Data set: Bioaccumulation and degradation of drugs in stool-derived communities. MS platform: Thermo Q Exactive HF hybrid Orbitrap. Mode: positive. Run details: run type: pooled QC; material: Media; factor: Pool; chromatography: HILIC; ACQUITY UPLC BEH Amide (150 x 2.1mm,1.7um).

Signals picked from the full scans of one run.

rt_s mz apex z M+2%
21 403.8289 4.1e5 - -
21 103.1314 4.1e5 - -
21 190.9781 3.9e5 - -
21 326.9201 3.7e6 - -
21 140.9958 3.0e6 - -
21 141.9834 2.3e6 - -
21 180.1594 2.0e6 - -
21 166.0975 1.6e6 - -
21 405.8241 1.6e6 - -
21 332.9108 1.3e6 - -
21 142.9912 1.3e6 - -
21 327.9181 1.2e6 - -
21 107.0706 1.2e6 - -
21 433.8191 1.0e6 - -
21 129.9587 9.2e5 - -
21 171.1492 8.6e5 - -
21 89.0601 7.0e5 - -
21 400.8452 6.7e5 - -
21 177.9797 6.3e5 - -
21 279.1591 5.9e5 - -
21 158.1539 5.6e5 - -
21 313.9288 5.6e5 - -
21 125.9724 5.5e5 - -
21 437.8140 5.0e5 - -
21 207.1242 5.0e5 - -
21 96.9616 4.9e5 - -
21 202.9961 4.6e5 - -
21 152.9950 4.3e5 - -
21 218.1540 4.2e5 - -
21 195.9935 3.9e5 - -
21 537.5356 3.8e5 - -
21 197.0009 3.8e5 - -
21 124.0871 3.6e6 - -
21 708.5117 1.2e6 - -
21 112.0182 9.9e5 - -
21 692.3451 6.3e5 - -
22 589.3969 3.2e6 1 -
22 536.1656 1.4e6 - -
22 680.4803 1.2e6 1 -
22 663.4536 6.7e5 - -
22 341.9239 4.3e5 - -
22 311.2945 1.4e6 - -
22 328.3211 9.7e5 - -
23 227.2006 4.2e6 - -
23 269.2476 2.5e6 - -
23 297.2425 1.8e6 - -
23 244.2272 1.5e6 - -
23 300.2535 1.4e6 - -
23 286.2741 1.3e6 - -
23 384.3471 8.7e5 - -
23 339.2897 8.1e5 - -
23 201.9911 7.9e5 - -
23 228.0075 5.8e5 - -
23 381.3365 3.8e5 - -
23 230.1752 5.5e6 - -
23 346.2226 4.5e6 1 -
23 246.1337 3.8e6 - -
23 195.1381 3.1e6 - -
23 258.1702 3.1e6 - -
23 255.1956 3.0e6 - -
23 274.2013 2.9e6 - -
23 316.1756 2.9e6 - -
23 418.2438 2.8e6 - -
23 248.1488 2.7e6 - -
23 213.1485 2.6e6 - -
23 300.1807 2.5e6 - -
23 272.1857 2.3e6 - -
23 360.2017 2.2e6 - -
23 316.2119 2.1e6 - -
23 402.2489 2.1e6 - -
23 87.0445 1.9e6 - -
23 344.2068 1.9e6 - -
23 253.1799 1.8e6 - -
23 330.2275 1.8e6 - -
23 404.2645 1.8e6 - -
23 376.1967 1.8e6 - -
23 390.2489 1.8e6 - -
23 232.1545 1.7e6 - -
23 372.3109 1.7e6 - -
23 388.2328 1.4e6 - -
23 344.2433 1.3e6 - -
23 374.2900 1.3e6 - -
23 476.2860 1.3e6 - -
23 267.2320 1.2e6 - -
23 183.1380 1.2e6 - -
23 388.2693 1.2e6 - -
23 332.2432 1.1e6 - -
23 316.2482 1.1e6 - -
23 241.1799 1.1e6 - -
23 492.2806 1.1e6 - -
23 223.1692 1.1e6 - -
23 295.2269 1.0e6 - -
23 229.1072 1.0e6 - -
23 374.2540 1.0e6 - -
23 369.2273 9.6e5 - -
23 237.1851 9.5e5 - -
23 416.2281 9.3e5 - -
23 460.2908 8.8e5 - -
23 149.1325 8.2e5 - -
23 372.2745 8.1e5 - -
23 342.2275 8.0e5 - -
23 358.2950 8.0e5 - -
23 446.2750 7.9e5 - -
23 358.1862 7.5e5 - -
23 386.2901 7.3e5 - -
23 338.3418 7.2e5 - -
23 311.2217 7.1e5 - -
23 430.2801 6.3e5 - -
23 456.4052 6.0e5 - -
23 400.3058 5.6e5 - -
23 281.2111 5.6e5 - -
23 548.3044 4.9e5 - -
23 446.3118 4.6e5 - -
23 337.2738 4.4e5 - -
23 244.1545 5.4e6 - -
23 255.1592 3.5e6 - -
23 436.2543 3.2e6 1 -
23 420.2593 3.0e6 - -
23 290.1961 2.6e6 - -
23 360.2382 2.6e6 - -
23 313.2374 2.4e6 - -
23 167.1068 2.3e6 - -
23 179.1543 2.3e6 - -
23 330.2639 2.2e6 - -
23 213.1122 2.1e6 - -
23 123.1170 2.1e6 - -
23 358.2224 2.0e6 - -
23 302.1598 1.9e6 - -
23 273.1697 1.9e6 - -
23 452.2492 1.7e6 - -
23 256.1545 1.7e6 - -
23 434.2380 1.6e6 - -
23 432.2584 1.5e6 - -
23 239.1641 1.5e6 - -
23 330.1909 1.5e6 - -
23 230.1389 1.4e6 - -
23 348.2381 1.3e6 - -
23 286.1649 1.2e6 - -
23 354.1703 1.1e6 - -
23 225.1849 1.1e6 - -
23 141.1274 9.8e5 - -
23 416.2643 9.7e5 - -
23 346.2589 9.2e5 - -
23 295.1905 9.2e5 - -
23 402.2851 9.2e5 - -
23 313.2007 9.0e5 - -
23 462.2700 8.3e5 - -
23 188.1281 8.1e5 - -
23 388.3060 7.3e5 - -
23 127.1119 6.4e5 - -
23 299.2216 5.8e5 - -
23 406.2803 4.5e5 - -
24 459.2407 5.3e6 - -
24 306.1912 5.1e6 1 -
24 559.1654 3.1e6 - -
24 288.2170 3.0e6 - -
24 600.1921 2.7e6 - -
24 374.2175 2.3e6 - -
24 239.1278 2.2e6 - -
24 304.2118 2.1e6 - -
24 271.1905 2.0e6 - -
24 163.0390 1.9e6 - -
24 213.1390 1.4e6 - -
24 226.0120 1.2e6 - -
24 251.0705 9.7e5 - -
24 299.1853 9.6e5 - -
24 331.2844 5.0e6 - -
24 211.0867 3.8e6 - -
24 234.1323 3.0e6 - -
24 359.3157 2.0e6 - -
24 135.0917 1.4e6 - -
24 217.1071 1.1e6 - -
24 250.1648 1.0e6 - -
25 246.1700 5.4e6 - -
25 431.2091 5.2e6 - -
25 199.1126 4.6e6 - -
25 531.1341 4.4e6 - -
25 215.0815 4.2e6 - -
25 158.1176 4.0e6 - -
25 200.1645 3.9e6 - -
25 572.1608 3.5e6 1 40
25 355.2844 2.9e6 - -
25 222.1852 2.7e6 - -
25 332.1704 1.8e6 - -
25 426.2306 1.7e6 - -
25 348.3112 1.5e6 - -
25 490.2650 6.0e5 - -
25 153.1274 5.5e5 - -
25 376.2331 5.3e6 - -
25 364.2330 4.3e6 - -
25 408.2231 3.7e6 - -
25 272.1494 3.5e6 - -
25 99.0808 2.9e6 - -
25 281.1384 2.9e6 - -
25 396.2228 2.6e6 - -
25 454.2635 2.4e6 - -
25 229.1435 2.2e6 - -
25 107.0858 1.8e6 - -
25 346.1859 1.8e6 - -
25 135.0805 1.6e6 - -
25 267.1589 1.4e6 - -
25 434.2746 1.4e6 - -
25 195.1017 1.3e6 - -
25 394.2073 1.3e6 - -
25 260.1857 1.3e6 - -
25 406.2071 1.1e6 - -
25 494.2965 1.0e6 - -
25 506.2966 9.4e5 - -
25 150.0914 7.3e5 - -
25 288.1442 7.3e5 - -
25 348.2017 4.8e6 1 -
25 113.0599 4.7e6 - -
25 137.0962 4.7e6 - -
25 227.1278 4.6e6 - -
25 332.2068 4.2e6 - -
25 276.1442 4.1e6 - -
25 255.1227 3.2e6 - -
25 276.1805 3.2e6 - -
25 271.1540 3.0e6 - -
25 394.2440 2.9e6 - -
25 308.2063 2.9e6 - -
25 171.1016 2.8e6 - -
25 406.2438 2.8e6 - -
25 438.2699 2.7e6 - -
25 139.1118 2.7e6 - -
25 181.1223 2.6e6 - -
25 390.2123 2.6e6 - -
25 320.1705 2.5e6 - -
25 165.0911 2.4e6 - -
25 127.0755 2.4e6 - -
25 350.1812 2.3e6 - -
25 269.1386 2.3e6 - -
25 364.1966 2.3e6 - -
25 225.1121 2.1e6 - -
25 157.0860 2.1e6 - -
25 450.2702 2.1e6 - -
25 153.0910 2.1e6 - -
25 257.1384 2.0e6 - -
25 91.0546 2.0e6 - -
25 185.1172 1.9e6 - -
25 466.2651 1.9e6 - -
25 301.1646 1.9e6 - -
25 253.1436 1.9e6 - -
25 269.1748 1.8e6 - -
25 448.2545 1.8e6 - -
25 334.2225 1.8e6 - -
25 341.1962 1.7e6 - -
25 315.1805 1.6e6 - -
25 378.2488 1.6e6 - -
25 237.1486 1.6e6 - -
25 283.1541 1.6e6 - -
25 404.2283 1.5e6 - -
25 329.1960 1.5e6 - -
25 297.1697 1.4e6 - -
25 359.2067 1.4e6 - -
25 193.1224 1.4e6 - -
25 327.1803 1.3e6 - -
25 299.1489 1.3e6 - -
25 287.1490 1.3e6 - -
25 209.1172 1.3e6 - -
25 185.0809 1.2e6 - -
25 366.2485 1.2e6 - -
25 225.1485 1.2e6 - -
25 151.1118 1.1e6 - -
25 73.0653 1.1e6 - -
25 322.2224 1.0e6 - -
25 151.0753 1.0e6 - -
25 357.1907 1.0e6 - -
25 420.2229 9.9e5 - -
25 177.1274 9.8e5 - -
25 93.0702 9.6e5 - -
25 199.1329 9.6e5 - -
25 181.0858 9.6e5 - -
25 399.2389 9.5e5 - -
25 129.0911 9.5e5 - -
25 111.0443 9.4e5 - -
25 204.1232 9.3e5 - -
25 478.2647 9.0e5 - -
25 229.1336 8.9e5 - -
25 385.2227 8.9e5 - -
25 113.0963 8.8e5 - -
25 327.2170 8.8e5 - -
25 155.0702 8.3e5 - -
25 135.1169 8.2e5 - -
25 283.1903 8.1e5 - -
25 343.2118 8.0e5 - -
25 163.1118 8.0e5 - -
25 464.2858 8.0e5 - -
25 251.1279 7.3e5 - -
25 251.1641 6.6e5 - -
26 292.1754 5.4e6 - -
26 101.0600 5.4e6 - -
26 141.0910 5.3e6 - -
26 277.0779 4.3e6 - -
26 266.1598 4.3e6 - -
26 139.0754 4.3e6 - -
26 155.1067 4.2e6 - -
26 193.1700 4.0e6 - -
26 200.9958 3.8e6 - -
26 352.1967 3.8e6 - -
26 218.1387 3.4e6 - -
26 118.0653 3.1e6 - -
26 289.1645 3.0e6 - -
26 111.0205 3.0e6 - -
26 241.1435 3.0e6 - -
26 125.0599 3.0e6 - -
26 227.1754 2.8e6 - -
26 224.0117 2.8e6 - -
26 340.1967 2.8e6 - -
26 350.2174 2.8e6 - -
26 215.1278 2.8e6 - -
26 201.1121 2.7e6 - -
26 131.0704 2.6e6 - -
26 181.1335 2.5e6 - -
26 116.1436 2.4e6 - -
26 179.1067 2.4e6 - -
26 110.5221 2.4e6 - -
26 382.2436 2.4e6 1 -
26 138.0914 2.3e6 - -
26 166.0863 2.2e6 - -
26 95.0607 2.1e6 - -
26 280.1753 1.9e6 - -
26 410.2389 1.9e6 - -
26 461.2944 1.8e6 - -
26 138.0550 1.7e6 - -
26 430.2005 1.7e6 - -
26 279.0751 1.6e6 - -
26 97.5147 1.6e6 - -
26 294.1911 1.5e6 - -
26 366.2125 1.4e6 - -
26 223.1330 1.3e6 - -
26 143.0703 1.2e6 - -
26 187.0965 1.1e6 - -
26 102.0916 1.1e6 - -
26 184.1333 1.0e6 - -
26 219.1128 1.0e6 - -
26 287.1854 1.0e6 - -
26 169.9773 9.9e5 - -
26 345.1911 9.9e5 - -
26 195.1492 9.6e5 - -
26 194.1177 9.4e5 - -
26 199.0965 9.2e5 - -
26 362.1810 8.8e5 - -
26 259.1541 8.6e5 - -
26 291.1802 8.3e5 - -
26 95.0495 8.2e5 - -
26 166.1227 8.2e5 - -
26 408.2593 7.6e5 - -
26 306.1547 7.3e5 - -
26 303.1803 7.1e5 - -
26 265.0973 5.3e6 1 -
26 167.1180 4.8e6 - -
26 385.0262 4.3e6 - -
26 180.1019 3.8e6 - -
26 326.9200 3.0e6 - -
26 231.1128 2.3e6 - -
26 213.1597 2.3e6 - -
26 359.8189 2.2e6 - -
26 210.1125 2.2e6 - -
26 398.2391 2.0e6 - -
26 393.1220 1.9e6 - -
26 433.8194 1.8e6 - -
26 354.1113 1.6e6 - -
26 207.1128 1.5e6 - -
26 179.1179 1.5e6 - -
26 405.8246 1.5e6 - -
26 196.5915 1.5e6 - -
26 65.0061 1.4e6 - -
26 193.1337 1.4e6 - -
26 289.8893 1.3e6 - -
26 120.0446 1.3e6 - -
26 285.8935 1.3e6 - -
26 166.0976 1.2e6 - -
26 168.1020 1.2e6 - -
26 209.1285 1.1e6 - -
26 332.9112 1.0e6 - -
26 342.1812 1.0e6 - -
26 258.1255 9.6e5 - -
26 354.2124 9.0e5 - -
26 182.1176 8.7e5 - -
26 246.8627 8.5e5 - -
26 140.0706 8.3e5 - -
26 453.3074 7.2e5 - -
26 136.0758 6.6e5 - -
26 89.0601 5.3e5 - -
26 386.0800 2.8e6 - -
26 88.0761 8.8e5 - -
27 183.1128 2.8e6 - -
27 158.0812 1.4e6 - -
27 146.0812 7.1e5 - -
27 186.1125 6.4e5 - -
27 532.0105 5.9e5 - -
27 61.2815 5.1e5 - -
27 329.0254 4.9e6 1 -
27 246.1712 4.1e6 1 -
27 370.0520 1.9e6 1 -
27 133.0761 1.5e6 - -
27 91.0216 1.2e6 - -
27 107.0528 1.1e6 - -
27 515.9824 6.2e5 - -
